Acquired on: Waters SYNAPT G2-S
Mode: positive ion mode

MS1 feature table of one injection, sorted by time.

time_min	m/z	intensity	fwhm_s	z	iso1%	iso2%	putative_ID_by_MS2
5.89	159.117	1.2e4	36	-	-	-
5.89	227.143	1.1e4	33	-	-	-
5.89	289.219	1.0e4	17	-	-	-
5.89	389.228	8.5e3	24	-	-	-
5.89	143.085	7.6e3	16	-	-	-
5.89	128.062	7.3e3	16	-	-	-
5.89	267.174	7.2e3	12	-	-	-
5.89	157.101	6.6e3	16	-	-	-
5.89	141.070	6.4e3	16	-	-	-
5.89	197.132	6.3e3	24	-	-	-
5.89	117.070	6.2e3	24	-	-	-
5.89	596.188	6.0e3	29	-	-	-
5.89	183.116	5.4e3	21	-	-	-
5.89	416.263	5.3e3	21	-	-	-
5.97	463.155	6.2e4	17	1	22	-
5.97	329.174	5.2e4	17	-	-	-	C20H25O4+
5.97	527.186	2.5e4	21	-	-	-
5.97	151.075	2.0e4	17	-	-	-
5.97	369.151	1.3e4	25	-	-	-
5.97	372.236	1.2e4	16	-	-	-
5.97	411.197	1.1e4	21	-	-	-
5.97	247.132	9.2e3	25	-	-	-
5.97	356.242	8.5e3	17	-	-	-
5.97	370.152	6.2e3	21	-	-	-
6.03	455.222	1.0e5	17	-	-	-
6.03	435.197	1.0e5	17	1	20	-
6.03	253.143	3.3e4	17	-	-	-
6.03	201.163	2.8e4	17	-	-	-
6.03	451.192	1.4e4	21	-	-	-
6.03	219.174	1.4e4	17	-	-	-
6.03	275.125	1.0e4	22	-	-	-
6.03	145.101	8.3e3	50	-	-	-
6.03	203.179	8.1e3	17	-	-	-
6.03	385.146	7.6e3	17	-	-	-
6.03	123.117	7.5e3	17	-	-	-
6.03	407.163	6.8e3	21	-	-	-
6.03	431.187	6.8e3	21	-	-	-
6.03	247.094	5.7e3	17	-	-	-
6.11	310.200	1.6e6	24	1	17	-
6.11	229.086	1.4e5	17	-	-	-
6.11	455.187	1.1e5	17	1	19	-
6.11	251.127	4.5e4	24	1	16	-
6.11	402.284	3.1e4	21	-	-	-
6.11	401.285	1.5e4	24	-	-	-
6.11	157.050	7.6e3	21	-	-	-
6.11	279.156	6.9e3	17	-	-	-
6.11	131.085	6.2e3	24	-	-	-
6.11	308.185	6.1e3	33	-	-	-
6.18	300.216	9.8e5	17	-	-	-	C16H30NO4+
6.18	464.190	1.6e5	13	1	21	4	C23H30NO9+
6.18	331.226	4.7e4	17	-	-	-
6.18	413.176	2.9e4	17	-	-	-
6.18	449.176	1.3e4	17	-	-	-
6.18	217.158	1.3e4	26	-	-	-
6.18	285.183	1.2e4	26	-	-	-
6.18	255.210	8.9e3	21	-	-	-
6.18	489.246	8.5e3	21	-	-	-
6.18	203.070	7.7e3	34	-	-	-
6.18	145.065	7.1e3	17	-	-	-
6.18	429.171	5.1e3	45	-	-	-
6.18	263.126	5.1e3	33	-	-	-
6.26	531.201	3.9e4	29	1	25	-
6.26	301.216	2.9e4	34	-	-	-
6.26	525.267	2.3e4	16	-	-	-
6.26	507.255	1.6e4	21	1	32	-
6.26	409.145	1.5e4	16	-	-	-
6.26	291.119	1.2e4	21	-	-	-
6.26	297.166	9.5e3	16	-	-	-
6.26	307.153	9.3e3	29	-	-	-
6.26	149.096	9.2e3	21	-	-	-
6.26	205.158	8.8e3	16	-	-	-
6.26	283.205	8.2e3	12	-	-	-
6.26	273.108	8.1e3	21	-	-	-
6.26	354.227	7.7e3	29	-	-	-
6.26	581.233	6.8e3	16	-	-	-
6.26	187.148	6.7e3	16	-	-	-
6.26	121.101	6.5e3	29	-	-	-
6.32	288.159	1.3e5	21	1	17	-	C17H22NO3+
6.32	347.220	1.2e5	26	-	-	-
6.32	329.210	7.8e4	17	-	-	-
6.32	564.247	4.6e4	16	-	-	-
6.32	457.202	2.8e4	17	-	-	-
6.32	358.257	2.3e4	21	-	-	-
6.32	486.171	2.2e4	29	1	23	-
6.32	399.270	2.1e4	21	-	-	-
6.32	505.238	2.0e4	17	1	30	-
6.32	271.205	1.8e4	21	1	18	-
6.32	365.119	1.8e4	12	-	-	-
6.32	411.161	1.7e4	29	-	-	-
6.32	299.199	1.5e4	17	-	-	-
6.32	310.141	1.4e4	16	-	-	-
6.32	535.248	1.4e4	21	-	-	-
6.32	493.165	1.3e4	38	-	-	-
6.32	253.194	1.2e4	21	1	22	-
6.32	317.210	1.2e4	33	-	-	-
6.32	281.135	5.8e3	17	-	-	-
6.32	235.131	5.7e3	50	-	-	-
6.38	354.099	2.5e5	21	-	-	-	C16H20NO6S+
6.38	274.143	1.6e5	12	-	-	-
6.38	412.282	2.2e4	16	-	-	-
